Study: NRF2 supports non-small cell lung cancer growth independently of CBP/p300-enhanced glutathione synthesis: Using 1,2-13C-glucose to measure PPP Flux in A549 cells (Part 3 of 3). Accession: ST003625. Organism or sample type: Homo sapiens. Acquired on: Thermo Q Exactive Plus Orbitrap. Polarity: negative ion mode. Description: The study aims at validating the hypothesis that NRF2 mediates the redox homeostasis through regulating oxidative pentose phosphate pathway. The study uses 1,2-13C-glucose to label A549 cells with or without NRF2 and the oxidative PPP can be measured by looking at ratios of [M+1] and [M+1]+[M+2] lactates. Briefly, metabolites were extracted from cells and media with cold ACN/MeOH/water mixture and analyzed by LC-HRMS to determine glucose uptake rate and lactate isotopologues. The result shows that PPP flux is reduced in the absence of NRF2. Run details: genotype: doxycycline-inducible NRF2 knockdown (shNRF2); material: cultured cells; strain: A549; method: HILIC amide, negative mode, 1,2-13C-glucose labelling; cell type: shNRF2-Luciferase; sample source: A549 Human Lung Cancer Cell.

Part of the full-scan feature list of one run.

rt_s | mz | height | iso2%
206 | 198.074 | 4.0e6 | -
206 | 242.101 | 2.3e6 | -
206 | 244.108 | 1.6e6 | -
206 | 315.059 | 1.1e6 | -
206 | 173.033 | 8.3e5 | -
206 | 177.956 | 4.3e5 | -
206 | 312.157 | 3.4e5 | -
206 | 144.066 | 7.6e5 | -
206 | 212.090 | 5.3e5 | -
207 | 134.046 | 3.2e6 | -
207 | 312.122 | 1.7e6 | -
207 | 310.114 | 9.1e5 | -
207 | 87.019 | 7.9e5 | -
207 | 313.052 | 6.3e5 | -
207 | 93.034 | 1.5e6 | -
207 | 314.128 | 1.1e6 | 25
207 | 173.081 | 6.6e5 | -
207 | 269.026 | 4.3e5 | -
207 | 128.034 | 4.2e5 | -
207 | 385.053 | 3.9e5 | -
207 | 137.035 | 3.8e5 | -
207 | 266.062 | 3.6e5 | -
208 | 271.032 | 6.1e5 | -
208 | 383.046 | 5.6e5 | -
208 | 87.008 | 1.2e6 | -
208 | 260.082 | 1.7e6 | -
208 | 125.899 | 1.0e6 | -
208 | 158.014 | 5.9e5 | -
208 | 353.193 | 5.6e5 | -
208 | 339.020 | 5.0e5 | -
208 | 248.960 | 3.5e5 | -
208 | 337.013 | 3.4e5 | -
209 | 318.150 | 2.2e6 | -
209 | 262.088 | 6.2e5 | -
209 | 436.085 | 4.6e5 | -
209 | 113.988 | 4.2e5 | -
209 | 313.134 | 4.4e6 | -
210 | 225.108 | 1.0e6 | -
210 | 262.079 | 6.9e5 | -
210 | 130.050 | 2.1e6 | 28
210 | 111.019 | 1.4e6 | -
210 | 270.111 | 6.9e5 | -
210 | 224.999 | 4.0e5 | -
210 | 117.055 | 3.7e5 | -
210 | 226.111 | 2.2e6 | -
210 | 88.039 | 7.4e5 | -
211 | 217.039 | 3.6e6 | -
211 | 215.032 | 2.0e6 | -
211 | 125.899 | 1.2e6 | -
211 | 197.807 | 7.2e5 | -
211 | 195.810 | 5.1e5 | -
211 | 123.901 | 3.1e6 | -
211 | 348.869 | 6.4e5 | -
211 | 217.030 | 5.3e5 | -
211 | 146.907 | 3.7e5 | -
211 | 73.019 | 8.3e5 | -
211 | 346.872 | 6.9e5 | -
211 | 117.018 | 4.6e5 | -
211 | 134.046 | 4.3e6 | -
211 | 268.104 | 1.6e6 | -
211 | 219.036 | 1.2e6 | -
211 | 162.838 | 4.5e5 | -
212 | 145.050 | 1.3e6 | -
212 | 119.034 | 6.4e5 | -
212 | 179.055 | 3.9e6 | -
212 | 244.108 | 8.0e5 | -
212 | 161.045 | 7.2e5 | -
212 | 143.034 | 4.3e5 | -
212 | 133.041 | 3.8e5 | -
212 | 292.987 | 3.5e5 | -
212 | 355.200 | 3.5e5 | -
213 | 163.051 | 1.3e6 | -
213 | 242.101 | 9.5e5 | -
213 | 73.019 | 9.3e5 | -
213 | 353.193 | 6.7e5 | -
213 | 227.068 | 4.9e5 | -
213 | 131.034 | 3.4e5 | -
213 | 198.074 | 2.1e6 | -
213 | 115.030 | 1.5e6 | -
213 | 71.013 | 1.4e6 | -
213 | 145.041 | 8.6e5 | -
213 | 121.041 | 4.4e5 | -
213 | 219.018 | 1.7e6 | 29
213 | 217.012 | 1.2e6 | 10
213 | 312.158 | 7.0e5 | -
213 | 103.030 | 5.4e5 | -
213 | 132.011 | 4.1e5 | -
213 | 264.934 | 5.9e5 | -
213 | 348.896 | 3.7e5 | -
214 | 172.985 | 4.5e6 | 7
214 | 174.992 | 2.6e6 | -
214 | 130.962 | 8.0e5 | -
214 | 340.908 | 4.6e5 | -
214 | 210.962 | 4.1e5 | -
214 | 424.870 | 3.6e5 | -
214 | 280.908 | 2.9e6 | 18
214 | 364.870 | 2.3e6 | 21
214 | 196.946 | 1.5e6 | -
215 | 448.831 | 1.2e6 | -
215 | 378.885 | 1.1e6 | -
215 | 294.924 | 1.1e6 | -
215 | 532.793 | 9.9e5 | -
215 | 546.808 | 7.5e5 | -
215 | 120.927 | 5.8e5 | -
215 | 630.770 | 4.4e5 | -
215 | 616.754 | 4.3e5 | -
215 | 370.815 | 4.0e5 | -
215 | 450.829 | 4.0e5 | -
215 | 342.915 | 3.6e5 | -
215 | 548.767 | 4.7e6 | 47
215 | 632.728 | 2.1e6 | 57
215 | 408.875 | 2.0e6 | 28
215 | 646.744 | 1.8e6 | 53
215 | 462.847 | 7.3e5 | -
215 | 744.721 | 3.8e5 | -
215 | 534.791 | 3.7e5 | -
215 | 468.802 | 3.5e5 | -
215 | 326.912 | 3.4e5 | -
215 | 562.782 | 3.7e6 | 45
215 | 226.936 | 2.3e6 | 15
215 | 118.930 | 1.7e6 | -
215 | 324.914 | 1.6e6 | -
215 | 576.798 | 1.3e6 | 48
215 | 730.706 | 7.4e5 | 78
215 | 718.688 | 5.4e5 | -
215 | 552.764 | 3.8e5 | -
215 | 662.758 | 3.8e5 | -
215 | 286.854 | 3.7e5 | -
216 | 478.821 | 5.1e6 | 35
216 | 492.836 | 1.5e6 | 35
216 | 716.690 | 9.2e5 | -
216 | 384.840 | 5.3e5 | -
216 | 300.878 | 3.8e5 | -
216 | 156.990 | 1.0e6 | -
216 | 660.759 | 7.4e5 | -
216 | 465.933 | 5.1e5 | -
216 | 566.779 | 3.4e5 | -
216 | 381.972 | 7.2e5 | 28
216 | 298.010 | 4.5e5 | -
217 | 228.064 | 4.0e5 | -
217 | 131.090 | 2.7e6 | -
217 | 132.928 | 5.7e5 | -
217 | 115.030 | 1.1e6 | -
218 | 302.065 | 9.2e5 | 7
218 | 129.007 | 3.4e5 | -
218 | 130.930 | 1.5e6 | -
218 | 115.030 | 1.5e6 | -
218 | 289.102 | 1.4e6 | -
218 | 71.013 | 1.2e6 | -
218 | 88.039 | 1.2e6 | -
218 | 101.023 | 6.9e5 | -
218 | 371.047 | 6.8e5 | -
218 | 132.056 | 5.0e5 | -
219 | 132.928 | 8.2e5 | -
219 | 89.940 | 4.3e5 | -
219 | 249.977 | 7.2e5 | -
219 | 134.046 | 3.5e6 | -
219 | 88.039 | 2.6e6 | 4
219 | 135.067 | 9.4e5 | -
219 | 145.041 | 8.2e5 | -
219 | 214.012 | 6.8e5 | -
219 | 198.038 | 4.5e5 | -
220 | 111.019 | 1.4e6 | -
220 | 143.034 | 4.7e5 | -
220 | 310.114 | 3.7e5 | -
220 | 125.023 | 3.4e5 | -
220 | 119.034 | 9.6e5 | -
220 | 312.121 | 7.0e5 | 27
220 | 307.112 | 1.8e6 | 4
220 | 73.019 | 1.4e6 | -
220 | 103.030 | 1.0e6 | -
220 | 101.023 | 1.1e6 | -
221 | 134.046 | 3.5e6 | -
221 | 119.034 | 1.4e6 | -
221 | 145.041 | 1.2e6 | -
221 | 227.068 | 9.9e5 | -
221 | 225.061 | 6.7e5 | -
221 | 179.055 | 4.6e6 | -
221 | 271.095 | 3.2e6 | -
221 | 115.030 | 3.0e6 | -
221 | 71.013 | 2.5e6 | -
221 | 163.051 | 2.0e6 | -
221 | 73.019 | 1.7e6 | -
221 | 273.101 | 1.6e6 | -
221 | 269.088 | 1.2e6 | -
221 | 161.045 | 9.9e5 | -
221 | 133.041 | 4.9e5 | -
221 | 337.906 | 4.4e5 | -
221 | 114.027 | 3.4e5 | -
221 | 113.023 | 1.5e6 | -
221 | 143.034 | 6.9e5 | -
221 | 87.008 | 5.9e5 | -
222 | 160.061 | 3.4e6 | 14
222 | 217.039 | 4.3e5 | -
222 | 217.119 | 3.7e5 | -
222 | 88.003 | 1.3e6 | -
222 | 214.029 | 3.9e5 | -
223 | 75.007 | 1.9e6 | -
223 | 268.104 | 7.6e5 | -
223 | 314.137 | 5.9e5 | -
